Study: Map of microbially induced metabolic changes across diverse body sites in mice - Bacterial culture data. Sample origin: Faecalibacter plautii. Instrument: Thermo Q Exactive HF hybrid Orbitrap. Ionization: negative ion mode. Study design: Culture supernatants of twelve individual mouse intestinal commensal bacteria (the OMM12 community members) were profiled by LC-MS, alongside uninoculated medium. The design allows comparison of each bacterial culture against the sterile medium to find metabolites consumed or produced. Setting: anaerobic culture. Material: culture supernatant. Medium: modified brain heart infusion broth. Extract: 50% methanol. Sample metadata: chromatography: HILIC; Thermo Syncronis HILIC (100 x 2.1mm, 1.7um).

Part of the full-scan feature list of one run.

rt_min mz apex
0.49 420.248 4.9e5
0.58 89.024 8.4e5
0.58 99.925 7.7e5
0.58 112.985 6.5e5
0.58 190.928 3.1e5
0.58 91.003 2.7e5
0.58 183.933 2.4e5
0.58 146.938 2.3e5
0.58 128.035 1.7e5
0.58 83.025 1.5e5
0.58 146.923 1.4e5
0.64 144.045 2.4e5
0.64 130.944 1.8e5
0.67 150.055 1.4e5
0.67 180.102 1.2e5
0.68 183.933 2.5e5
0.68 83.025 1.7e5
0.69 134.894 7.4e5
0.69 136.891 2.3e5
0.69 128.035 1.5e5
0.69 140.035 1.5e5
0.70 115.920 4.6e6
0.70 144.923 3.5e6
0.70 105.960 2.2e6
0.70 90.009 1.3e6
0.70 197.807 9.6e5
0.70 195.810 7.7e5
0.70 298.941 6.0e5
0.70 116.920 5.1e5
0.70 118.004 4.6e5
0.70 145.923 4.0e5
0.70 312.835 2.9e5
0.70 113.926 2.4e5
0.70 121.981 1.8e5
0.70 142.928 1.8e5
0.70 109.999 1.3e5
0.70 136.040 1.2e5
0.70 117.919 1.2e5
0.70 125.928 1.2e5
0.71 100.933 7.3e6
0.71 200.858 8.8e5
0.71 101.933 8.0e5
0.71 234.819 5.0e5
0.71 98.939 3.7e5
0.71 244.847 2.9e5
0.71 201.858 2.0e5
0.71 236.816 1.6e5
0.71 235.819 1.2e5
0.73 105.989 1.6e6
0.73 231.930 4.3e5
0.73 59.996 1.3e5
0.73 130.944 1.3e5
0.73 98.949 1.2e5
0.73 187.941 1.1e5
0.74 116.928 1.8e6
0.74 96.960 2.6e5
0.74 117.928 2.1e5
0.74 124.954 1.6e5
0.75 85.999 5.7e5
0.75 185.924 2.3e5
0.75 139.931 1.8e5
0.78 216.853 1.7e5
0.80 135.970 2.6e5
0.80 316.737 1.5e5
0.80 247.809 1.3e5
0.81 155.873 1.3e5
0.84 99.925 5.6e5
0.84 131.071 1.4e5
0.84 228.123 1.3e5
0.85 145.050 1.7e5
0.87 312.835 2.5e5
0.88 244.847 1.1e5
0.92 89.024 1.8e6
0.92 229.032 1.3e5
0.92 260.969 1.1e5
0.92 161.045 1.1e5
0.93 200.092 4.5e5
0.93 156.102 1.2e5
0.94 112.985 3.2e5
0.94 200.128 2.9e5
0.94 190.928 1.1e5
0.95 197.807 4.3e5
0.95 195.810 3.4e5
0.95 163.039 2.3e5
0.97 116.920 4.2e5
0.98 234.819 1.9e5
1.10 111.019 4.7e6
1.16 105.960 1.4e5
1.37 186.076 1.2e5
1.41 147.066 2.1e5
1.43 218.085 1.4e5
1.50 234.112 2.9e5
1.53 343.138 2.2e5
1.62 84.009 1.1e5
1.65 169.991 5.7e5
1.65 126.001 4.6e5
1.67 172.097 5.7e5
1.70 128.017 1.2e6
1.70 172.007 3.3e5
1.70 84.009 1.7e5
1.71 158.081 2.9e5
1.79 241.118 1.2e5
1.80 116.035 1.2e5
1.83 73.029 1.5e5
1.83 118.022 1.3e5
1.84 117.019 2.9e6
1.89 135.970 1.6e5
2.01 178.050 3.6e5
2.01 84.009 1.2e5
2.29 225.087 2.9e6
2.34 241.118 1.1e6
2.38 84.009 2.0e5
2.57 206.081 2.5e5
2.57 131.071 1.1e5
2.58 202.108 1.5e5
2.67 190.054 4.9e5
2.67 130.050 3.2e5
2.71 227.103 4.1e5
2.86 122.024 3.5e5
2.92 228.033 1.9e5
2.92 259.074 1.2e5
3.17 89.009 1.2e5
3.19 89.009 1.6e5
3.19 103.040 1.3e5
3.20 227.103 1.1e6
3.20 83.025 2.4e5
3.21 128.035 1.2e5
3.23 89.024 2.6e7
3.23 84.009 9.9e5
3.23 201.037 5.2e5
3.23 157.011 4.0e5
3.23 129.016 1.5e5
3.23 165.055 1.3e5
3.26 188.949 8.2e5
3.26 258.097 2.5e5
3.26 89.008 1.7e5
3.27 100.933 6.3e6
3.27 101.933 6.9e5
3.27 98.939 3.3e5
3.27 200.858 2.6e5
3.27 116.920 2.5e5
3.27 89.040 1.7e5
3.27 234.819 1.3e5
3.29 75.008 2.6e5
3.30 116.920 2.7e5
3.30 89.009 1.3e5
3.31 89.009 1.4e5
3.32 89.009 1.5e5
3.33 225.087 1.0e6
3.33 89.040 1.6e5
3.34 114.019 3.7e5
3.37 89.040 1.4e5
3.38 211.071 9.2e5
3.38 275.103 1.4e5
3.39 89.009 1.2e5
3.40 118.004 1.2e5
3.42 89.040 1.4e5
3.44 213.087 6.1e5
3.44 89.008 1.4e5
3.45 199.804 3.4e5
3.45 316.738 1.3e5
3.47 90.027 6.4e5
3.47 105.960 5.3e5
3.47 90.009 2.7e5
3.47 298.942 1.1e5
3.48 126.904 4.6e5
3.50 90.027 6.0e5
3.51 244.081 6.2e5
3.51 89.009 1.3e5
3.52 200.092 1.7e5
3.53 89.040 1.3e5
3.55 105.989 6.3e5
3.58 261.087 3.4e5
3.58 269.087 2.8e5
3.58 89.040 1.3e5
3.59 245.059 2.2e5
3.60 89.008 1.3e5
3.61 243.967 2.3e6
3.61 134.894 1.0e6
3.61 183.933 6.2e5
3.61 99.925 5.7e5
3.61 136.891 3.2e5
3.61 244.967 2.6e5
3.63 85.999 1.9e5
3.65 152.022 1.7e5
3.65 155.951 1.2e5
3.66 99.925 5.3e5
3.66 173.092 2.7e5
3.66 241.972 1.2e5
3.67 315.118 7.5e5
3.67 130.087 4.4e5
3.67 187.006 2.3e5
3.67 244.970 1.4e5
3.68 199.071 2.4e6
3.69 151.025 1.6e7
3.69 250.950 2.4e5
3.69 236.041 1.9e5
3.69 263.038 1.5e5
3.70 152.022 2.4e5
3.76 116.920 1.2e5
